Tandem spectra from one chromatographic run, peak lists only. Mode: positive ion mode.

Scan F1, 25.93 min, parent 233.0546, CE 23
strong (>30%): 233.055
medium (5-30%): 88.978 81.895 143.045 198.954 84.947 141.955

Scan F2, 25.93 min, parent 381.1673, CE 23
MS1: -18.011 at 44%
strong (>30%): 381.167 228.962
medium (5-30%): 247.953 216.754

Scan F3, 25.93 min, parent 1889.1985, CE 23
strong (>30%): 228.963 1470.158 583.695 333.807 199.033 278.818 456.228

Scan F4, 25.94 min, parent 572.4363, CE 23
strong (>30%): 187.080 68.895 113.034 164.092

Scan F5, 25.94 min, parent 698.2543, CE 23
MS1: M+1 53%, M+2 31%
strong (>30%): 228.965 202.066 239.095 295.103 132.135
medium (5-30%): 289.819 90.042 392.909 369.121 157.108

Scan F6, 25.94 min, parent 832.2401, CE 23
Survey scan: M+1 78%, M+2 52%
strong (>30%): 355.070 299.063
medium (5-30%): 221.084 281.052 202.089 228.965 415.038 94.915 429.088 239.095

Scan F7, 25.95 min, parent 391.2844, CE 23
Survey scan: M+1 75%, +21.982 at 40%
strong (>30%): 228.965
medium (5-30%): 216.884 96.861 281.765 116.875

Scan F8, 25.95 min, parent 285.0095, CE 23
strong (>30%): 70.097 228.961 127.044 246.921 139.820 103.121

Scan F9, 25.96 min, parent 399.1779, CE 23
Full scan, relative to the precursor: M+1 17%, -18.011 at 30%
strong (>30%): 399.177
weak (<5%): 130.850 203.069 163.875

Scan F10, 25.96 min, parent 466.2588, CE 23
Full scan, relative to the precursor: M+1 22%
strong (>30%): 218.801 242.043 291.306 462.003

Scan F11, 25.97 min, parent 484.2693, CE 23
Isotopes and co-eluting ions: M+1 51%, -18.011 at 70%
strong (>30%): 484.275 228.965
medium (5-30%): 64.042 445.785 68.932

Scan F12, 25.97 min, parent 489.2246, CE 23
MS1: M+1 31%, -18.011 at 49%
strong (>30%): 489.225
medium (5-30%): 418.998 483.481 451.134 254.312 95.059 136.838 421.857 228.970
weak (<5%): 77.021

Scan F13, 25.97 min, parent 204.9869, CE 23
strong (>30%): 204.987
medium (5-30%): 88.978 83.968 72.961

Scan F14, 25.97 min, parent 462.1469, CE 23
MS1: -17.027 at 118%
strong (>30%): 228.960 228.975 101.043 384.254 445.915 256.152 319.689

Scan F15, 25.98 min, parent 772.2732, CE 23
strong (>30%): 107.967 202.089 685.833 184.783 121.934 323.822 115.011 321.133 545.635

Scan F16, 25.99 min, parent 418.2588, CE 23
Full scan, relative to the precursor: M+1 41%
strong (>30%): 202.089 354.297 310.171 215.979 224.945 85.967 265.906 344.082 94.925

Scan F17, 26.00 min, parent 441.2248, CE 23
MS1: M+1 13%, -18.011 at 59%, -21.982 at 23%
strong (>30%): 441.224
weak (<5%): 360.252 83.523 123.815 135.192 61.664 59.586 118.385 305.289 109.666

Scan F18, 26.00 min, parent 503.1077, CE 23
strong (>30%): 299.062 415.036 78.963 281.051 389.109 149.045 239.980 62.077 399.386 241.146

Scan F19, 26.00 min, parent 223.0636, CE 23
strong (>30%): 223.064
medium (5-30%): 195.978 83.056 61.028

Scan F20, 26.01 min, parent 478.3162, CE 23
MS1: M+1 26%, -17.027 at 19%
strong (>30%): 406.014 54.058 53.031 315.708 324.689 187.974

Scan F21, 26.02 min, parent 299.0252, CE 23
strong (>30%): 156.080 249.945

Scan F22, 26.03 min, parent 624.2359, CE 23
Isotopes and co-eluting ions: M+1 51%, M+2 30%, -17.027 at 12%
strong (>30%): 228.970 414.320 90.859 197.033 289.096 540.154

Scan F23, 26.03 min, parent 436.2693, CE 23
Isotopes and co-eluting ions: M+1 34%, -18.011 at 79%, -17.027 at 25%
strong (>30%): 103.052 300.044 395.390 140.132 291.252

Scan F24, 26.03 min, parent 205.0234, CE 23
strong (>30%): 205.023
medium (5-30%): 202.066 126.976 148.978

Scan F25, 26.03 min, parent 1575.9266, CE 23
strong (>30%): 1404.265 1256.252 228.968 1478.485 1018.403 178.856 534.634 188.421 513.047 652.635

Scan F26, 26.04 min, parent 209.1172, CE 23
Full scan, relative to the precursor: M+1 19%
strong (>30%): 209.117 135.080

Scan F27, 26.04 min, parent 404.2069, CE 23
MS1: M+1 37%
strong (>30%): 228.971 228.960 233.963 365.403 277.916 328.855 136.921

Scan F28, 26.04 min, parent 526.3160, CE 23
strong (>30%): 228.960
medium (5-30%): 347.993 81.103 162.916 214.230 400.124

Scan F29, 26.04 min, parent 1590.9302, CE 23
strong (>30%): 1300.020 1315.408 265.809 800.992 392.683 190.655 175.769 191.030 822.717 247.559

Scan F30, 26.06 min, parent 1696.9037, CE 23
strong (>30%): 228.964 479.548 471.883 370.588 431.610 349.229 230.628

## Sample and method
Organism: Homo sapiens
MS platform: Thermo Orbitrap Exploris 240
Treatment: HCMV infection (TB40/E-GFP)
Time: 48 hours post infection
Material: cultured fibroblast cells
Strain: HFF-hTERT fibroblasts
Project: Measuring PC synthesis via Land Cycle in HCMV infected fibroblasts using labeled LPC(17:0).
